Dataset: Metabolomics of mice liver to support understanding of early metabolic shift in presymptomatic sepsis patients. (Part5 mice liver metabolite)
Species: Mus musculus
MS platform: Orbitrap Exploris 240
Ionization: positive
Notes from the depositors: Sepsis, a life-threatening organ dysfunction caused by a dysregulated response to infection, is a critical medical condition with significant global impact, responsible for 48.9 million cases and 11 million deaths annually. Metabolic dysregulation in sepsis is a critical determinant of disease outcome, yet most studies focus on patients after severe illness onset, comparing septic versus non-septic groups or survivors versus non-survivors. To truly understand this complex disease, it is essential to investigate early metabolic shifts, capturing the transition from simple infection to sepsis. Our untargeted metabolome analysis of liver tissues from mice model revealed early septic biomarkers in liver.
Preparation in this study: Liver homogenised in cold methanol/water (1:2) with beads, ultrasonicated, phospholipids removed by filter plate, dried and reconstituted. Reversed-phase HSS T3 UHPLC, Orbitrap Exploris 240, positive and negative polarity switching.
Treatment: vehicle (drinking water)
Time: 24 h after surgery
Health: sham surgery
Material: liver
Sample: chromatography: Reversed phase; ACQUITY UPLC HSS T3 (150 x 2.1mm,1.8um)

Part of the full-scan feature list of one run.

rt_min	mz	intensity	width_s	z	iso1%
10.84	617.385	7.8e5	6	2	68
10.84	336.326	3.6e5	11	1	21
10.84	716.515	1.3e5	5	-	-
10.84	358.308	1.2e5	9	-	-
10.84	507.369	1.0e5	5	-	-
10.86	468.390	5.2e5	6	1	27
10.86	507.794	3.3e5	5	-	-
10.86	521.773	2.7e5	5	-	-
10.86	327.078	8.9e4	90	-	-
10.86	89.085	8.3e4	36	-	-
10.86	315.134	8.0e4	34	-	-
10.86	361.222	7.8e4	7	-	-
10.86	746.564	7.8e4	5	-	-
10.86	136.990	7.7e4	6	-	-
10.87	424.364	3.9e5	7	-	-
10.87	485.356	1.4e5	5	-	-
10.87	319.284	8.5e4	11	-	-
10.88	595.372	9.1e5	6	2	70
10.88	369.429	9.3e4	61	-	-
10.89	672.490	1.7e5	7	-	-
10.89	285.298	9.4e4	26	-	-
10.89	649.303	8.8e4	24	-	-
10.89	580.417	7.7e4	6	-	-
10.90	463.342	1.4e5	4	-	-
10.90	267.231	9.2e4	18	-	-
10.90	363.311	8.2e4	5	-	-
10.91	573.359	8.5e5	6	2	70
10.92	441.330	2.4e5	4	-	-
10.92	103.050	8.8e4	3	-	-
10.92	702.537	7.8e4	8	-	-
10.93	540.447	3.4e5	5	1	35
10.93	620.404	2.1e5	5	-	-
10.93	420.319	1.1e5	76	-	-
10.93	558.403	1.1e5	7	-	-
10.93	804.492	8.7e4	5	-	-
10.93	624.237	7.9e4	112	-	-
10.93	629.467	7.8e4	4	-	-
10.94	551.346	9.0e5	6	2	74
10.94	495.224	8.3e4	11	-	-
10.94	183.138	7.8e4	49	-	-
10.94	543.842	7.7e4	9	-	-
10.95	399.359	5.0e5	5	1	25
10.95	536.390	1.0e5	5	-	-
10.95	658.510	1.0e5	14	-	-
10.95	89.071	7.8e4	23	-	-
10.97	584.438	2.8e5	7	1	34
10.97	776.573	1.8e5	4	1	43
10.97	258.215	7.7e4	10	-	-
10.98	529.332	7.7e5	6	2	68
10.98	514.377	1.1e5	7	-	-
10.98	272.258	9.4e4	14	-	-
10.98	144.066	8.3e4	65	-	-
10.98	72.044	8.0e4	12	-	-
10.98	631.393	8.0e4	5	-	-
10.99	468.290	1.3e5	5	-	-
11.00	732.547	3.4e5	5	1	38
11.00	492.364	1.3e5	7	-	-
11.00	461.363	8.8e4	16	-	-
11.00	255.158	7.6e4	8	-	-
11.01	507.319	6.2e5	5	2	65
11.01	540.411	2.7e5	6	1	32
11.01	584.473	1.8e5	5	-	-
11.01	664.427	1.5e5	3	-	-
11.01	469.295	9.4e4	9	-	-
11.01	472.780	7.6e4	15	-	-
11.02	255.232	4.1e5	6	1	19
11.02	237.221	1.7e5	5	-	-
11.02	365.303	8.5e4	32	-	-
11.03	253.214	6.8e5	5	1	15
11.03	688.521	4.7e5	5	1	39
11.03	85.101	9.4e4	28	-	-
11.04	485.306	4.3e5	6	1	19
11.05	644.495	6.4e5	5	1	34
11.05	952.579	1.9e5	6	1	64
11.05	253.143	8.7e4	13	-	-
11.06	694.497	1.4e5	50	-	-
11.06	223.169	9.6e4	31	-	-
11.06	70.073	7.7e4	7	-	-
11.08	600.468	8.0e5	5	1	37
11.08	522.356	7.2e5	5	1	31
11.08	422.327	1.3e5	9	-	-
11.08	286.274	1.2e5	8	-	-
11.08	470.351	9.0e4	9	-	-
11.08	518.813	7.6e4	30	-	-
11.08	296.899	7.6e4	28	-	-
11.09	485.810	9.7e5	5	-	-
11.09	294.920	3.7e5	3	-	-
11.09	496.340	1.9e5	5	-	-
11.09	708.457	1.6e5	4	-	-
11.09	463.293	1.1e5	5	-	-
11.09	99.080	9.1e4	31	-	-
11.09	137.096	8.5e4	8	-	-
11.09	477.301	8.3e4	5	-	-
11.09	189.112	7.9e4	80	-	-
11.10	908.553	2.9e5	6	1	69
11.10	684.297	2.0e5	51	-	-
11.10	429.240	2.0e5	11	-	-
11.10	150.027	1.2e5	26	-	-
11.10	113.132	8.1e4	9	-	-
11.10	631.392	8.1e4	8	-	-
11.11	413.266	1.1e6	12	1	27
11.11	71.086	2.6e5	17	-	-
11.11	312.363	2.0e5	9	-	-
11.11	452.358	1.6e5	5	-	-
11.12	864.526	3.9e5	6	1	54
11.13	358.368	1.8e5	5	-	-
11.13	364.834	8.4e4	30	-	-
11.14	628.464	2.3e5	6	1	51
11.14	679.342	9.1e4	57	-	-
11.14	337.272	9.1e4	23	-	-
11.14	167.034	7.8e4	7	-	-
11.14	347.126	7.6e4	9	-	-
11.16	820.500	4.2e5	6	1	58
11.16	701.409	1.2e5	188	-	-
11.16	193.143	8.4e4	48	-	-
11.17	292.285	3.5e5	5	-	-
11.17	267.195	9.3e4	84	-	-
11.17	585.441	8.7e4	4	-	-
11.17	300.290	7.8e4	6	-	-
11.19	675.262	1.4e5	4	-	-
11.19	665.461	1.2e5	188	-	-
11.19	746.563	1.1e5	8	-	-
11.19	332.860	8.4e4	9	-	-
11.19	297.279	8.0e4	25	-	-
11.20	776.474	4.4e5	6	1	47
11.20	659.288	3.3e5	6	-	-
11.20	637.305	2.5e5	6	1	50
11.20	297.240	2.0e5	5	-	-
11.20	407.337	1.3e5	5	-	-
11.20	512.316	1.3e5	5	-	-
11.20	513.322	1.2e5	32	-	-
11.20	279.232	8.6e4	65	-	-
11.21	380.337	9.8e5	5	1	22
11.21	363.311	5.8e5	5	1	28
11.21	471.796	1.8e5	11	-	-
11.21	296.899	8.6e4	17	-	-
11.21	135.117	7.7e4	7	-	-
11.22	319.284	9.8e5	5	1	17
11.22	267.231	8.8e4	15	-	-
11.22	848.516	8.5e4	7	-	-
11.23	336.311	6.5e5	5	1	18
11.23	389.306	1.1e5	5	-	-
11.24	121.101	9.8e4	177	-	-
11.25	144.065	1.0e5	28	-	-
11.26	678.339	4.6e5	108	-	-
11.26	732.448	4.0e5	6	1	47
11.26	470.351	7.7e4	9	-	-
11.26	139.075	7.6e4	9	-	-
11.27	470.813	1.0e6	3	-	-
11.27	294.920	9.6e5	3	-	-
11.27	269.248	3.3e5	7	1	19
11.27	521.774	3.0e5	3	-	-
11.27	481.818	1.6e5	7	-	-
11.27	309.241	1.4e5	6	-	-
11.27	557.349	1.2e5	32	-	-
11.27	469.296	9.3e4	11	-	-
11.27	243.196	8.8e4	11	-	-
11.27	433.333	7.9e4	5	-	-
11.28	496.385	2.2e5	5	-	-
11.28	315.253	9.6e4	9	-	-
11.28	535.336	8.5e4	14	-	-
11.30	688.422	2.7e5	6	1	55
11.30	556.343	1.7e5	5	-	-
11.30	448.337	9.8e4	6	-	-
11.31	280.264	2.0e5	5	-	-
11.31	601.374	1.3e5	9	-	-
11.31	277.180	8.4e4	43	-	-
11.32	644.396	2.6e5	5	1	54
11.32	600.369	1.9e5	5	-	-
11.32	691.352	1.9e5	34	-	-
11.32	325.199	9.1e4	88	-	-
11.33	426.325	1.4e5	7	-	-
11.33	479.372	8.8e4	14	-	-
11.33	350.947	8.6e4	17	-	-
11.33	297.279	7.9e4	20	-	-
11.33	253.143	7.8e4	17	-	-
11.34	349.238	1.6e5	5	-	-
11.34	452.359	1.1e5	3	-	-
11.37	471.796	9.6e5	4	-	-
11.37	470.813	7.1e5	3	-	-
11.37	294.920	6.8e5	3	-	-
11.37	521.773	3.1e5	3	-	-
11.37	507.794	2.9e5	3	-	-
11.37	89.071	7.7e4	19	-	-
11.38	790.591	1.9e5	7	-	-
11.38	404.312	1.0e5	7	-	-
11.38	439.381	7.9e4	9	-	-
11.39	492.364	8.5e4	5	-	-
11.40	698.265	1.0e6	105	-	-
11.40	746.564	2.8e5	8	1	45
11.42	702.538	4.1e5	9	1	43
11.42	289.274	2.1e5	37	-	-
11.42	221.117	1.0e5	30	-	-
11.42	573.359	7.7e4	18	2	67
11.43	70.065	8.3e4	53	-	-
11.45	617.385	8.8e4	7	-	-
11.46	553.408	4.9e5	20	-	-
11.46	355.286	8.7e4	3	-	-
11.46	495.225	7.6e4	26	-	-
11.47	658.511	5.9e5	9	1	45
11.47	87.083	1.8e5	15	-	-
11.48	564.360	8.5e4	80	-	-
11.49	631.394	8.8e4	22	-	-
11.50	660.309	8.9e5	103	-	-
11.50	600.698	7.9e4	40	-	-
11.50	70.073	7.7e4	19	-	-
11.51	614.485	7.7e5	9	1	35
11.53	570.459	8.8e5	9	1	34
11.53	683.295	6.6e5	106	-	-
11.53	336.326	8.6e4	25	-	-
11.54	548.453	2.0e5	38	-	-
11.54	595.372	9.1e4	22	-	-
11.54	127.112	8.2e4	20	-	-
11.55	554.410	1.7e5	19	-	-
11.55	139.112	9.0e4	67	-	-
11.55	181.987	7.6e4	6	-	-
11.56	215.126	7.6e4	3	-	-
11.57	526.432	9.9e5	8	1	31
11.57	587.367	1.1e5	111	-	-
11.57	549.456	8.7e4	18	-	-
11.57	579.362	7.6e4	10	-	-
11.57	269.211	7.6e4	16	-	-
11.58	285.298	8.2e4	18	-	-
11.58	556.443	7.7e4	11	-	-
11.59	482.406	8.6e5	9	1	28
11.59	699.268	3.2e5	105	1	36
11.59	193.143	9.0e4	24	-	-
11.59	469.330	8.9e4	34	-	-
11.59	209.190	8.8e4	11	-	-
11.59	125.032	8.6e4	237	-	-
11.61	258.215	8.7e4	22	-	-
11.61	267.231	7.7e4	15	-	-
11.61	489.315	7.6e4	12	-	-
11.62	661.312	2.8e5	98	-	-
11.62	371.364	2.4e5	6	-	-
11.62	99.044	8.5e4	32	-	-
11.62	470.813	8.5e4	5	-	-
11.62	350.947	8.5e4	24	-	-
11.62	551.346	8.4e4	7	-	-
11.65	438.380	6.7e5	9	-	-
11.65	255.232	4.1e5	7	1	22
11.65	277.214	1.5e5	6	-	-
11.65	237.221	1.4e5	9	-	-
11.66	394.353	2.8e5	10	-	-
11.66	272.259	2.5e5	7	-	-
11.66	339.251	1.3e5	5	-	-
11.66	377.327	1.3e5	13	-	-
11.66	426.325	9.5e4	14	-	-
11.66	471.796	8.1e4	5	-	-
11.66	206.089	7.7e4	19	-	-
11.68	315.253	4.8e5	5	1	25
11.68	601.376	8.2e4	5	-	-
11.69	402.358	1.1e5	21	-	-
11.69	193.122	8.4e4	74	-	-
11.69	198.185	7.8e4	80	-	-
11.69	129.091	7.6e4	13	-	-
11.70	746.564	2.3e5	7	1	44
11.70	340.359	2.0e5	25	-	-
11.70	600.698	8.0e4	7	-	-
11.72	347.126	7.8e4	9	-	-
11.73	372.319	2.9e5	12	-	-
11.73	703.542	1.5e5	8	-	-
11.73	388.343	8.2e4	15	-	-
11.74	554.177	5.9e5	5	1	45
11.74	371.102	3.1e5	6	-	-
11.74	393.298	2.6e5	13	-	-
11.74	848.520	7.6e4	10	-	-
11.76	270.316	1.0e5	5	-	-
11.78	481.818	1.1e5	30	-	-
11.78	517.779	9.1e4	5	-	-
11.79	658.511	5.1e5	8	-	-
11.79	774.561	1.0e5	5	-	-
11.79	535.336	9.9e4	32	-	-
11.79	311.164	9.7e4	4	-	-
11.79	631.393	7.8e4	13	-	-
11.80	444.405	1.0e5	24	-	-
11.80	129.055	9.7e4	213	-	-
11.81	614.485	6.8e5	7	1	37
11.81	427.379	2.3e5	34	-	-
11.81	449.361	1.1e5	36	-	-
11.81	469.296	1.0e5	34	-	-
11.81	291.196	8.0e4	18	-	-
11.82	369.384	2.2e5	9	-	-
11.82	730.533	1.0e5	7	-	-
11.82	125.096	8.9e4	73	-	-
11.82	255.158	8.0e4	115	-	-
11.83	430.390	7.2e5	5	1	29
11.83	271.206	1.0e5	12	-	-
11.83	609.382	8.9e4	16	-	-
11.83	144.982	7.9e4	12	-	-
11.84	571.462	2.6e5	9	-	-
11.87	131.070	8.0e4	49	-	-
11.89	649.304	8.5e4	70	-	-
11.89	512.416	8.0e4	67	-	-
11.90	527.435	2.5e5	7	-	-
11.90	686.506	1.7e5	9	-	-
11.91	348.275	1.1e5	4	-	-
11.92	377.230	2.3e5	5	-	-
11.92	551.347	8.9e4	14	-	-
11.93	89.085	8.0e4	53	-	-
11.94	482.406	7.6e5	8	1	27
11.94	270.279	1.4e5	7	-	-
11.94	123.055	8.5e4	56	-	-
11.95	253.180	8.2e4	49	-	-
11.96	438.380	5.9e5	9	-	-
11.96	642.480	2.7e5	9	1	30
11.96	420.319	1.0e5	119	-	-
11.96	200.165	7.9e4	5	-	-
11.96	111.080	7.9e4	58	-	-
11.96	213.160	7.8e4	7	-	-
11.98	303.253	9.0e4	4	-	-
11.98	517.779	7.7e4	5	-	-
11.99	300.290	3.7e5	6	1	25
11.99	388.394	2.3e5	7	-	-
12.00	139.075	7.8e4	11	-	-
12.01	533.280	1.7e5	7	1	32
12.01	491.310	9.1e4	5	-	-
12.01	249.206	8.6e4	28	-	-
12.02	598.454	2.8e5	9	1	42
12.02	631.394	7.9e4	5	-	-
12.07	503.823	1.0e6	3	-	-
12.07	471.796	5.4e5	5	-	-
12.07	470.813	4.4e5	3	-	-
12.07	483.817	3.9e5	3	-	-
12.07	502.840	9.2e4	18	-	-
12.07	230.183	7.8e4	7	-	-
12.08	554.429	2.7e5	9	1	38
12.08	337.272	8.4e4	35	-	-
12.08	551.347	8.0e4	17	-	-
12.10	746.563	1.1e5	7	-	-
12.11	388.343	1.4e5	7	-	-
12.13	253.180	7.6e4	6	-	-
12.14	702.538	1.2e5	6	-	-
12.14	511.404	9.8e4	7	-	-
12.14	193.143	9.2e4	49	-	-
12.14	350.947	8.1e4	16	-	-
12.15	535.336	1.1e5	14	-	-
12.16	631.394	7.7e4	7	-	-
12.17	209.190	9.3e4	132	-	-
12.17	730.533	8.2e4	8	-	-
12.17	481.818	7.9e4	22	-	-
12.17	258.215	7.9e4	50	-	-
12.18	278.246	8.3e5	6	1	19
12.18	510.401	3.0e5	9	-	-
12.18	658.512	2.1e5	6	1	42
12.18	609.381	9.4e4	17	-	-
12.18	587.869	8.0e4	7	-	-
12.21	503.822	6.1e5	3	-	-
12.21	294.920	5.1e5	3	-	-
12.21	471.796	3.2e5	3	-	-
12.21	470.812	3.2e5	7	-	-
12.21	483.817	2.2e5	7	-	-
12.21	466.375	1.8e5	9	-	-
12.21	267.230	9.0e4	16	-	-
12.21	695.500	8.1e4	5	-	-
12.21	477.302	8.1e4	18	-	-
12.21	347.126	7.9e4	16	-	-
12.22	614.485	2.1e5	7	1	36
12.22	344.316	1.6e5	7	-	-
12.24	686.506	1.2e5	8	-	-
12.24	99.080	7.9e4	115	-	-
12.25	297.279	1.8e5	8	-	-
12.26	187.096	7.6e4	14	-	-
12.27	337.272	1.0e5	18	-	-
12.27	543.843	8.3e4	14	-	-
12.28	570.459	2.7e5	7	1	39
12.28	474.416	1.1e5	33	-	-
12.28	491.310	7.6e4	6	-	-
12.29	244.191	8.0e4	67	-	-
12.31	526.432	3.0e5	9	1	35
12.31	642.480	1.7e5	8	1	44
12.31	422.348	1.1e5	17	-	-
12.31	309.241	1.0e5	21	-	-
12.31	243.195	8.1e4	53	-	-
12.31	70.065	8.0e4	30	-	-
12.33	480.374	1.0e5	35	-	-
12.33	469.296	7.7e4	13	-	-
12.35	543.843	9.0e4	11	-	-
12.37	482.406	3.2e5	8	1	25
12.38	598.453	2.6e5	7	1	34
12.38	440.382	7.6e4	7	-	-
12.39	189.112	8.1e4	14	-	-
12.41	331.285	5.8e5	7	1	20
12.41	313.274	5.7e5	7	1	22
12.41	479.371	3.3e5	33	-	-
12.41	438.380	3.0e5	7	-	-
12.41	289.274	2.8e5	7	-	-
12.41	439.379	2.3e5	25	-	-
12.41	394.353	2.1e5	9	-	-
12.41	385.379	1.8e5	7	-	-
12.41	369.241	1.5e5	6	-	-
12.43	397.272	8.1e4	11	-	-
12.44	427.304	2.5e5	5	-	-
12.45	554.429	2.5e5	7	1	43
12.45	333.300	2.3e5	10	-	-
12.45	377.327	9.5e4	7	-	-
12.45	387.311	8.1e4	3	-	-
12.46	350.327	1.9e5	9	-	-
12.48	72.044	9.4e4	112	-	-
12.49	348.275	2.5e5	6	-	-
